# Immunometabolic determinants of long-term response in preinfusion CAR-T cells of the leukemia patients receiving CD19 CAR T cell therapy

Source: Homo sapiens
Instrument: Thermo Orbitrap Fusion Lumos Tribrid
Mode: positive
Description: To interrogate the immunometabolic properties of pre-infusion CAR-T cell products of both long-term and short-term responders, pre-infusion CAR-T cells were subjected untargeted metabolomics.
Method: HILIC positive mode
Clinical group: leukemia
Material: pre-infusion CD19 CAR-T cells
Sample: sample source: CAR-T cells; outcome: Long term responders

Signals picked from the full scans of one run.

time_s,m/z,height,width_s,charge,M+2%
410,684.2024,1.0e5,11,-,-
410,154.0443,9.7e4,17,-,-
410,97.0647,9.3e4,19,-,-
410,182.0812,2.7e5,6,1,-
410,229.0038,1.3e5,15,-,-
411,170.0811,4.5e5,14,-,-
411,205.0682,2.4e5,6,-,-
411,359.1246,6.3e5,11,1,-
411,501.1987,2.5e5,9,-,-
411,152.0473,2.4e5,18,-,-
411,126.1305,2.1e5,4,-,-
411,210.9931,1.7e5,17,-,-
411,80.1278,1.2e5,4,-,-
411,124.0757,1.1e5,20,-,-
411,170.9640,1.1e5,2,-,-
411,457.1612,8.8e4,8,-,-
412,125.1074,2.8e5,21,-,-
412,203.2199,1.7e5,9,-,-
412,321.0584,1.3e5,2,-,-
412,156.1131,8.9e4,17,-,-
413,115.0865,7.1e5,7,-,-
413,97.0760,4.4e5,3,-,-
413,104.0706,3.9e5,6,-,-
413,210.0737,2.8e5,6,-,-
413,357.0702,2.8e5,2,-,-
413,379.0522,2.4e5,3,-,-
413,185.9599,2.1e5,3,-,-
413,123.0804,1.5e5,19,-,-
413,70.0651,1.5e5,4,-,-
413,335.0884,1.4e5,2,-,-
413,363.0430,1.1e5,3,-,-
413,300.1291,1.1e5,2,-,-
413,148.0040,7.1e5,3,-,-
413,316.9826,5.3e5,2,-,-
413,452.0809,2.2e5,3,-,-
413,227.9445,1.7e5,3,-,-
413,317.9608,1.0e5,3,-,-
414,317.0972,3.3e5,2,-,-
414,171.9817,1.6e5,3,-,-
414,329.0053,1.5e5,145,-,-
414,254.9635,1.3e5,3,-,-
414,112.0869,9.5e4,3,-,-
414,242.0377,5.4e5,2,-,-
414,217.1047,4.3e5,3,-,-
414,314.0589,3.0e5,2,-,-
414,267.0453,2.3e5,3,-,-
414,262.9817,2.0e5,2,-,-
414,173.0784,1.8e5,3,-,-
414,169.0941,1.5e5,2,-,-
415,415.9952,9.9e5,3,-,-
415,497.9984,8.2e5,6,-,-
415,662.1181,6.7e5,3,-,-
415,292.9600,6.4e5,2,-,-
415,202.9692,4.5e5,2,-,-
415,128.9534,4.4e5,2,-,-
415,133.9824,3.8e5,4,-,-
415,344.9848,2.9e5,2,-,-
415,580.0008,9.5e5,6,-,-
415,366.9756,5.9e5,3,-,-
415,448.9790,5.3e5,2,-,-
416,492.9602,7.2e5,6,-,-
416,271.9730,7.2e5,20,-,-
416,80.9478,8.1e5,9,-,-
416,638.9985,3.6e5,3,-,-
417,328.9542,8.5e5,3,-,-
418,747.0007,9.6e5,7,-,-
418,299.0087,6.8e5,6,-,-
418,556.9952,6.3e5,13,-,-
418,284.9933,8.0e5,5,-,-
418,200.0614,5.5e5,3,-,-
419,267.8863,6.7e5,8,-,-
419,93.6685,9.9e5,6,-,-
419,172.9797,9.6e5,7,-,-
419,87.7496,9.0e5,9,-,-
419,84.5586,7.9e5,7,-,-
420,87.7512,8.9e5,8,-,-
420,128.7537,8.2e5,6,-,-
420,108.2525,7.6e5,9,-,-
420,270.1174,7.4e5,8,-,-
420,149.2519,5.0e5,8,-,-
420,133.9824,5.1e5,7,-,-
423,708.4898,4.3e5,3,-,-
423,543.9819,7.0e5,5,-,-
423,448.9785,3.9e5,6,-,-
423,790.4923,3.4e5,3,-,-
424,297.9889,8.8e5,10,-,-
424,748.9898,8.4e5,10,-,-
424,768.9581,5.7e5,2,-,-
424,620.9721,2.9e5,4,-,-
425,284.9724,8.6e5,11,-,-
425,538.9688,5.3e5,4,-,-
425,526.9883,4.7e5,4,-,-
425,456.9661,4.5e5,6,-,-
425,128.9535,4.0e5,13,-,-
425,517.9818,2.9e5,4,-,-
426,226.9881,4.3e5,8,-,-
426,530.9812,2.2e5,4,-,-
426,224.1986,3.7e5,12,-,-
426,174.0137,3.2e5,4,-,-
426,104.9976,1.9e5,8,-,-
